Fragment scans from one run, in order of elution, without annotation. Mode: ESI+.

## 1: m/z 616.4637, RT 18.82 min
95.0793 7
113.0939 6
117.0899 79
118.1030 15
175.1274 8
251.1786 6
282.0946 8
291.2101 42
292.2098 24
301.1346 7
309.2431 6
331.1812 8
349.2628 10
355.2628 7
367.2634 12
368.3054 9
389.2596 9
401.1435 6
402.1923 8
408.2904 8
413.2940 6
415.4721 8
425.3109 10
453.2731 6
465.3355 13
483.1384 6
490.2516 11
531.3563 6
541.3900 9
554.2708 6
561.7672 9
563.3404 6
597.1303 7
599.4304 91
600.4386 41
616.4614 100

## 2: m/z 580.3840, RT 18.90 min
107.0788 24
108.0457 14
122.0925 16
267.1065 14
305.1645 13
307.1203 13
323.2344 12
330.3073 14
337.2414 16
338.2860 12
349.1082 14
362.8677 12
366.1491 18
373.2695 16
375.2022 13
380.3263 32
390.0697 12
412.2906 100
413.2832 80
414.2961 23
415.2901 16
429.3299 12
430.3036 38
435.1474 17
443.2772 17
449.1906 12
491.2159 12
518.3077 12
522.3122 12
525.2711 12
531.2962 23
542.3012 12
544.3490 19
562.3167 17
573.3279 13
577.3447 14

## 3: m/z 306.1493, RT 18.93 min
102.0961 3
105.0622 2
106.9031 1
109.0828 3
146.0656 4
147.0641 4
260.0779 4
260.7843 1
260.9262 1
261.0812 2
261.2073 2
262.0883 38
262.9518 1
263.0834 14
263.2924 1
276.1002 4
277.1169 3
278.0996 4
286.1340 3
288.1116 3
290.1765 2
291.1964 4
304.3024 10
306.1469 100

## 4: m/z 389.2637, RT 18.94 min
105.0691 77
112.0134 33
119.0846 42
123.1116 23
129.0755 20
158.0574 31
259.2041 20
260.1184 31
273.0602 28
277.2083 25
278.2200 26
279.0611 100
281.0672 31
287.2185 25
291.2369 30
292.2158 23
300.1434 20
311.0991 28
329.1664 25
330.1117 45
331.1347 30
334.2551 28
346.1108 22
351.2307 28
353.2454 36
353.3761 20
354.2008 39
363.0693 21
367.1833 23
369.1895 26
370.1700 22
370.2844 100
371.2940 44
372.1848 25
380.3359 25
387.1604 59

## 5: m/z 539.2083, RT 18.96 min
96.0485 3
111.0444 20
117.0759 3
121.0788 3
123.0761 3
143.0851 3
154.0983 4
273.1741 3
277.2753 3
281.0930 7
282.0783 3
300.2018 3
303.0824 4
313.0290 4
319.0322 3
330.2383 3
337.2427 4
355.2653 11
356.2742 7
367.1562 6
368.1274 3
371.2752 7
372.3253 3
373.2682 5
384.0871 3
426.3060 12
447.2738 3
453.1574 6
466.3265 4
484.3036 5
491.0973 4
504.3876 7
521.2606 3
522.3242 3
537.2894 3
539.2134 100

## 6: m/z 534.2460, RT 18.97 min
91.0490 19
95.0425 30
105.0750 51
108.0789 20
111.0425 100
155.0675 19
270.2325 17
274.1751 17
295.0477 15
310.0905 16
313.1830 38
335.2476 26
343.2287 16
344.1625 22
353.2535 46
355.2642 65
357.1666 19
357.2903 24
362.2995 23
371.2529 51
377.1035 15
383.2240 17
387.2497 33
389.2758 18
391.1641 33
414.2974 47
425.1367 17
431.1974 18
447.2891 24
447.3965 16
465.2958 52
483.2918 16
484.3181 16
509.2816 24
514.2850 29
532.3051 69

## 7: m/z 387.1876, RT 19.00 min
98.9832 25
104.9883 7
105.0714 96
106.0729 76
107.0657 13
108.0968 20
115.0436 15
124.0325 12
125.0111 19
143.1353 11
256.9434 7
257.0739 16
266.1033 13
270.2803 11
281.0854 12
295.2690 18
296.2196 15
303.0812 13
306.1835 11
315.2681 15
317.9546 5
323.1174 13
331.1277 100
332.1287 33
333.2220 20
334.2762 13
335.2095 13
341.0609 6
351.1354 12
351.3044 14
353.1552 17
355.1853 17
356.1649 17
370.1939 16
370.3069 18
385.1500 13

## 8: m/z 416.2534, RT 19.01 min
105.0274 5
105.0778 7
106.0735 5
111.0417 11
130.0595 6
136.0638 7
149.0420 5
264.1865 5
275.1052 5
286.1261 5
288.1094 6
289.1102 32
290.1441 6
302.1120 35
303.1136 10
306.2143 6
307.0716 5
311.1295 5
314.0836 4
317.2369 5
318.2454 5
323.3066 5
329.1650 6
330.1353 5
336.0128 4
342.2358 5
342.3510 5
343.3332 5
348.1709 4
365.0772 6
366.2248 5
370.2229 6
373.2060 5
401.2179 7
414.2825 17
416.2555 100

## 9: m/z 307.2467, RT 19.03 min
105.0005 17
105.0843 100
107.8998 19
115.1323 69
118.0657 58
119.1067 63
141.0797 56
164.1103 66
262.0788 47
265.8905 11
273.1907 73
276.8763 34
287.1157 52
291.1982 69
295.8642 28
303.1131 22
305.2245 64

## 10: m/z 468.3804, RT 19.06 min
91.0462 1
98.0916 10
99.0970 1
107.0812 2
109.0922 2
121.0967 3
126.1162 1
130.0707 1
143.1264 2
265.0772 1
269.1191 1
272.0656 1
293.0704 1
312.1734 1
315.1860 1
335.2086 1
338.2307 1
355.2793 1
359.2409 2
364.2886 2
376.0943 1
379.9516 1
380.3283 37
381.3382 12
382.3368 3
383.3179 1
391.2198 1
411.0193 1
412.2687 1
413.3309 2
414.3014 2
442.2365 1
450.3358 2
465.3230 1
466.2413 2
468.3824 100

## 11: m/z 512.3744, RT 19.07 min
96.0891 67
105.0582 83
108.0335 61
115.0728 84
141.0295 78
157.1244 53
159.1739 59
177.1154 62
253.0670 50
263.0155 66
265.0723 52
279.1004 45
289.1453 58
297.1767 64
303.1373 62
305.0771 53
305.2409 58
307.1586 72
317.1495 70
349.2220 58
353.2371 52
354.2706 75
355.2094 66
359.2462 100
369.2290 53
387.4466 75
392.0848 87
405.2823 53
416.2340 62
448.1314 72
460.3431 53
467.6756 61
478.2102 55
485.1908 62
495.2974 48
510.3864 94

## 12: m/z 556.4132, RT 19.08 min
92.0553 55
105.0637 48
107.0481 52
109.1030 49
226.0503 40
256.1843 65
283.0337 54
296.0837 62
299.0454 40
300.1407 46
301.2169 43
313.2450 46
339.0477 64
341.2074 41
344.1089 41
351.2139 47
354.1168 49
355.2651 79
356.2395 47
357.2227 84
369.1848 55
383.1905 48
387.2066 41
431.3015 41
440.2553 56
441.2049 49
442.1530 43
443.2630 49
491.2011 43
499.2321 51
503.3176 100
522.1378 43
535.2529 48
539.3118 47
554.2686 90
554.3986 55

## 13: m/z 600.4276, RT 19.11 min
105.0754 23
106.0660 23
130.0330 34
262.0975 30
288.1003 26
291.2028 36
298.0704 23
311.2098 45
338.2693 27
344.1946 21
354.0963 25
355.2729 28
355.4112 31
356.1013 28
373.1859 23
385.1767 33
409.2306 28
414.3059 43
422.0966 22
424.1795 26
441.2216 33
442.2258 22
443.2934 25
444.3596 27
453.3001 22
468.1276 22
470.2908 41
485.4086 28
489.3185 26
502.1068 23
550.3391 28
580.4874 24
583.3889 63
598.3597 48
598.4698 49
600.4198 100

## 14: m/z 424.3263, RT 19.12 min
76.9383 43
91.0633 34
98.0924 29
105.0667 100
107.0829 35
112.0386 40
115.0799 44
120.0882 46
257.1152 40
258.9514 29
281.1680 56
293.2089 26
306.1171 43
311.2314 46
312.1707 35
323.6638 47
324.1765 40
327.1967 29
335.0210 38
335.2419 54
337.2822 28
338.2346 35
340.0565 38
340.2906 29
349.2009 38
350.2393 47
355.2842 37
371.2730 33
374.2639 37
378.1363 32
381.0614 40
401.1720 28
407.1942 54
407.3252 52
422.1425 29
422.2841 71

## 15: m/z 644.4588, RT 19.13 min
105.0232 13
109.1032 13
270.0305 18
278.2089 12
295.2266 24
300.1966 14
307.3155 13
314.2617 12
316.1272 12
316.2245 11
318.0751 10
321.8192 15
324.1248 12
326.1606 16
331.1793 50
332.0770 10
332.1829 15
333.2141 19
334.2201 10
335.2184 14
337.2295 51
359.2076 12
381.1180 16
395.2471 22
397.1406 10
401.2024 10
413.8418 11
414.3090 28
428.2865 14
437.1813 12
452.2828 10
489.2599 14
626.2839 12
627.4429 20
642.3763 13
644.4582 100

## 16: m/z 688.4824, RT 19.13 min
115.0779 42
262.9327 41
270.0292 39
273.2067 49
289.0935 57
297.0397 100
310.3018 48
325.2526 38
331.0995 44
333.2197 42
337.2285 55
354.1612 37
364.2473 52
367.2273 73
368.2144 51
370.0850 39
372.0344 38
378.2546 37
379.2050 40
381.2407 83
386.0946 48
403.2641 47
413.1440 41
443.1979 49
450.0752 47
454.2053 37
468.1519 43
472.3033 37
488.1281 39
555.3978 53
563.2495 42
576.3062 42
588.9901 38
626.1964 40
651.3839 40
674.3527 49

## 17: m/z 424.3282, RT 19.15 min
63.0152 45
91.0535 18
97.0674 44
98.0956 25
99.0729 26
105.0795 36
109.0967 22
117.0684 32
132.0845 26
147.0747 17
258.1201 16
268.0525 28
280.1349 18
284.0909 26
284.1938 17
291.1983 22
295.2322 14
309.1519 15
333.1890 17
335.2684 71
344.1807 22
349.2688 30
353.2775 82
355.2867 34
361.1755 16
367.0699 24
370.2180 16
371.2973 46
373.3021 17
374.2048 19
384.2185 24
387.2660 18
407.2923 100
408.2443 18
408.3199 22
410.6683 15

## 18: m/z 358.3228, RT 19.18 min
103.0502 15
104.0573 26
105.0675 100
106.0731 79
107.0794 13
123.0952 25
139.1113 15
144.0399 7
156.0765 6
193.1451 9
267.0911 9
274.1497 10
275.1969 8
281.0884 40
282.0930 12
283.0883 7
288.1532 9
295.1754 8
296.1600 11
298.3090 25
299.3033 7
305.2434 10
306.2572 6
309.1728 8
310.1058 30
311.0966 20
316.2887 7
317.3163 12
323.2333 18
327.1432 8
328.1044 27
329.0977 10
330.1261 13
339.1004 11
341.2133 7
356.1051 22

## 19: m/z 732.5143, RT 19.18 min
152.0384 56
263.0600 52
270.2365 100
291.1890 65
308.2454 65
310.0965 95
316.1139 67
325.1278 75
331.1693 56
333.2086 85
351.2227 74
357.2068 53
361.0509 52
367.1620 65
367.2714 52
389.1904 59
393.2446 67
413.2802 70
415.2749 57
416.1123 54
418.1793 80
419.1220 60
419.2630 78
422.1189 69
424.3520 89
425.2471 52
430.2221 60
443.2850 83
457.1478 53
483.0388 65
485.2461 67
585.3647 60
596.3038 94
696.3329 54
704.1804 59
730.3795 69

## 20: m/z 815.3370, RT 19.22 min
281.1212 24
282.0908 25
331.1785 51
367.1300 47
367.2740 21
369.1573 21
370.2339 15
373.2318 21
386.1522 37
397.1782 16
397.3602 24
410.1660 22
412.2610 21
425.2223 21
433.3183 25
464.1278 18
470.1079 25
471.2791 27
476.0808 25
493.2220 21
503.3050 16
504.7148 16
505.2482 18
509.2259 21
541.2100 19
557.2169 21
558.2426 21
569.3004 22
590.1400 21
680.4338 15
685.2814 15
712.2785 25
784.1302 20
800.3257 28
809.7633 19
815.3442 100

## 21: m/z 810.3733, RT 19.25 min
260.1164 33
284.1173 39
321.2461 47
327.1566 35
328.2078 37
341.1017 41
345.1574 58
355.1956 79
363.1712 45
365.1433 55
372.1352 43
387.1430 48
393.9746 36
397.1530 40
401.0890 47
406.2448 32
409.3318 55
417.0960 34
420.1390 38
421.2787 43
431.1952 36
432.1918 36
443.2720 73
444.2390 45
449.2834 43
468.3293 41
483.2176 45
496.9611 44
518.2009 46
519.2789 48
625.2360 47
690.3112 48
710.2482 36
714.4298 35
794.3572 100
806.2120 35

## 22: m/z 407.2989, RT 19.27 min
131.0874 11
140.9899 8
145.0983 9
157.1170 8
255.0877 10
269.2284 14
270.2714 47
275.1588 9
276.0933 9
286.1823 9
287.2453 8
291.1859 12
293.1976 12
301.2737 8
305.0316 13
309.2550 13
326.2112 10
344.1476 9
346.0835 11
351.2979 11
353.2997 10
355.2624 100
356.2640 25
357.2780 10
363.1068 10
365.1957 9
371.1870 10
373.3000 17
374.2014 10
375.1683 9
387.2480 8
389.1772 10
390.2636 16
391.2013 10
405.0401 14
405.2889 17

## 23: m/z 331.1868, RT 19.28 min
92.0509 5
95.0778 4
103.0538 10
104.0694 6
105.0708 10
106.0665 2
115.0496 5
121.0371 5
122.0938 6
139.8312 2
259.1244 5
261.1435 3
276.7026 4
279.2290 7
280.9369 2
285.7405 2
286.0402 4
289.8664 2
291.1021 6
292.8954 1
297.2377 6
314.2144 4
315.2463 3
316.7513 1
329.0991 16
331.1864 100

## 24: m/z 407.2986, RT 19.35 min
91.0502 63
99.0775 59
105.0797 61
119.0365 38
255.2267 39
263.0736 45
270.2832 45
271.0834 57
271.1442 62
273.1109 63
277.2156 35
283.2214 33
290.8902 23
291.2135 54
295.1156 12
323.1971 55
327.1696 43
337.2469 44
344.2140 39
346.2067 59
351.0929 22
352.1532 48
355.2706 73
356.2519 38
362.1061 55
364.2103 50
365.1972 49
367.1746 100
371.2797 77
373.2959 45
387.2759 23
389.3062 17
391.2026 52
405.2227 49

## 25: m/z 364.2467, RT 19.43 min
95.0776 3
103.0554 3
105.0632 5
106.0196 3
117.1029 3
124.0389 25
128.0441 2
134.0885 1
136.0793 3
188.1501 1
273.2285 3
275.1833 2
287.8832 1
290.0828 2
312.2544 2
318.7440 1
345.2373 3
361.9620 1
362.1555 4
362.2556 2
362.6758 2
364.2442 100

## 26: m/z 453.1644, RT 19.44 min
105.0682 8
109.0296 3
117.0982 2
118.0688 2
119.0804 3
130.0346 8
131.0357 3
131.1240 3
143.0864 3
147.1198 4
158.1021 3
273.2250 3
275.1284 3
277.2201 3
283.2018 3
285.0695 3
291.2175 3
293.2195 3
299.2020 2
319.2496 7
338.1792 4
343.2468 3
354.9374 3
355.2624 100
356.2656 35
357.2477 3
363.3067 3
373.2672 12
401.2744 31
402.2768 8
413.2705 3
414.3092 3
415.3013 4
418.1510 3
418.3222 3
437.2906 2

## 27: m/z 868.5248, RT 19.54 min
107.0871 29
109.0964 21
111.0354 16
119.0837 23
120.0820 25
135.0826 37
136.0883 12
288.1010 12
317.1831 16
338.2323 16
355.2502 13
393.1100 16
405.2719 21
406.2992 13
407.1875 17
408.3069 78
415.2136 28
416.2022 77
417.2198 23
428.3119 100
432.2317 19
433.2393 39
435.2028 16
437.2034 37
446.3253 25
454.3095 15
457.2350 27
458.1577 18
464.3266 77
466.3072 15
480.1914 17
516.2800 13
517.2776 15
541.2067 13
542.1616 24
564.2261 12

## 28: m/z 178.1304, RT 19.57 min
103.0513 16
105.0691 100
106.0726 11

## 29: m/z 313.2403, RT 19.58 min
95.0829 48
105.0689 38
107.0832 32
109.1021 29
110.0540 32
121.0868 21
129.0558 38
130.0561 38
136.1194 54
185.1102 26
254.2822 7
260.2474 51
277.2146 100
278.9131 20
279.1253 36
279.2638 37
294.9297 18
295.1979 34
297.1839 27
310.9938 16
311.1963 36

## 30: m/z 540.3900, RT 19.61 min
101.0561 39
104.0398 5
105.0649 18
106.0702 4
107.0610 5
147.1175 6
151.9984 5
273.1940 7
292.0565 8
293.2122 4
300.1495 4
316.1831 4
325.1779 4
327.1494 4
331.1830 4
350.1183 4
355.2594 100
356.2718 38
357.2637 5
358.2941 8
373.2754 29
374.2672 5
375.2591 5
378.2295 4
387.2956 6
393.9428 5
394.1419 5
411.2597 5
426.1178 7
468.3377 11
471.3349 5
487.3384 5
488.3466 10
505.3356 6
521.2006 4
538.2222 5

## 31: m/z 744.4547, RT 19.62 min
91.0466 8
105.0750 26
119.0761 10
122.0685 7
131.0324 10
261.2263 8
265.1612 11
282.1392 13
297.2262 12
317.1607 7
329.1861 7
331.1776 13
335.2239 40
357.2125 12
359.1130 7
379.1899 7
401.2233 8
413.2517 15
414.2499 7
415.2010 12
416.1955 12
429.2251 9
434.2495 12
435.2662 11
436.3318 9
437.1945 44
457.2200 9
459.2710 39
503.2380 7
595.6490 8
718.7728 7
727.4407 38
733.6265 7
741.3132 13
741.5853 9
744.4504 100

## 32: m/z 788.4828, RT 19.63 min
46.9634 78
105.0889 86
153.1203 64
269.2442 56
318.2509 63
319.2619 66
335.2154 47
337.2148 85
354.2868 49
356.1937 63
363.2218 76
385.0942 46
399.1803 69
413.2659 53
418.1958 64
437.1798 54
441.1937 81
449.2642 59
450.3217 100
453.2766 83
459.2067 69
475.3089 78
478.2601 61
479.2505 66
480.2624 49
481.3022 54
501.3073 66
503.3243 58
536.4630 58
541.3056 73
559.4233 66
579.1914 59
644.4331 49
652.5260 46
675.0994 68
772.5012 86

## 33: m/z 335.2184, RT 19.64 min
90.9410 3
105.0590 5
107.0550 1
108.0775 3
130.0443 4
152.0985 4
280.2401 3
287.1946 2
288.2236 4
290.0800 3
302.0755 4
304.2047 2
315.7260 2
317.1674 3
332.2717 2
333.1946 15
335.2202 100

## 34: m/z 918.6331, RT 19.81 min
135.0616 4
256.2179 4
273.1807 5
300.1933 3
321.2343 3
337.2490 8
338.2415 9
355.2599 44
356.2642 47
357.2615 23
373.2697 14
374.3012 3
376.2693 4
392.3757 3
413.2710 15
415.2946 4
416.2785 7
436.1869 3
453.3041 4
466.1382 4
468.3253 43
468.8856 3
469.1294 4
469.3336 72
469.5449 3
470.3398 65
471.0733 4
471.3306 8
473.2844 100
474.2736 3
501.1447 3
508.5574 3
531.2448 4
540.2023 3
609.2456 3
705.1799 4

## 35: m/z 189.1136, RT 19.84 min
93.0531 4
97.0036 3
103.0516 27
104.0493 3
104.9763 2
105.0669 100
107.0844 3
108.9074 2
115.0469 2
119.0930 5
122.0944 11
129.0270 2
133.1286 2

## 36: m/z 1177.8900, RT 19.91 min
339.2677 4
357.2791 100
358.2821 27
359.2828 3
375.2871 8
376.2879 2
749.5718 3
767.5771 2
785.5916 57
786.5955 31
787.5956 9

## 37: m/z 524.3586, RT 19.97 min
95.0808 4
103.0556 6
105.0645 6
131.0822 5
147.1256 6
273.1660 5
274.1608 4
283.1260 8
284.2537 6
293.2293 7
295.1939 6
300.1705 5
310.0975 7
311.2561 5
315.1093 5
320.2059 5
321.1750 5
337.2310 5
353.2673 6
355.2645 100
356.2846 11
363.2338 5
373.2859 17
374.2715 5
374.4630 7
389.3170 4
405.1515 4
449.5068 5
453.3224 5
470.2247 5
471.3108 15
481.2334 6
483.1798 5
489.3334 9
490.2778 5
522.2863 5

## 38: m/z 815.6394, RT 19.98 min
105.0670 16
119.0892 13
280.1445 22
282.2406 14
293.2128 14
304.0045 13
309.1601 13
313.1595 13
326.1572 22
328.2235 13
351.2951 21
355.2675 20
357.2721 13
365.1641 15
367.2230 16
369.3062 52
371.2556 16
377.2733 17
387.3181 100
388.3464 14
394.2065 15
399.1530 13
406.3510 16
409.3468 14
424.2843 23
425.2054 44
426.2183 20
426.3140 26
441.2157 15
493.0931 13
495.2945 12
504.3126 15
517.1010 13
554.2614 17
569.3496 13
574.2623 12

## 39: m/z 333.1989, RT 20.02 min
91.0533 45
92.0511 10
93.0673 15
94.0683 8
95.0817 88
96.0860 26
97.0609 42
98.0585 4
103.0543 12
104.0594 5
105.0688 62
107.0852 100
108.0872 7
109.1003 39
111.0821 17
112.0860 6
113.0083 5
117.0569 6
119.0822 20
120.0872 9
121.1009 26
125.0943 13
130.0373 5
131.0952 6
133.1031 12
134.1051 4
135.1147 66
136.1150 10
149.1351 8
153.1201 6
179.0567 4
191.1695 5
263.1854 4
300.1290 4
315.1895 5
331.1710 17

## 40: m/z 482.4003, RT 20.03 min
91.0568 5
97.0974 4
98.0937 21
103.0404 5
111.0237 5
148.1110 4
206.2128 6
270.2869 5
273.1792 4
277.7516 4
285.1813 4
291.2156 7
292.1002 4
294.2085 4
302.1950 4
333.2490 5
340.1134 4
353.2266 5
359.2802 4
362.1100 5
365.3394 5
367.2051 4
370.1335 5
376.0822 4
380.3261 46
381.3284 8
395.2718 4
398.1386 4
401.2768 4
427.2999 4
429.2871 8
430.3133 4
451.2911 3
480.0987 3
480.3065 4
482.3983 100

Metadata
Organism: Bacteria (unidentified marine isolate)
Acquired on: micrOTOF-Q II
Material: bacterial culture extract
Medium: A1 liquid medium
Extract: ethyl acetate
Method: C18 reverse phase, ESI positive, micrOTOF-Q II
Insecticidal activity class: C
Data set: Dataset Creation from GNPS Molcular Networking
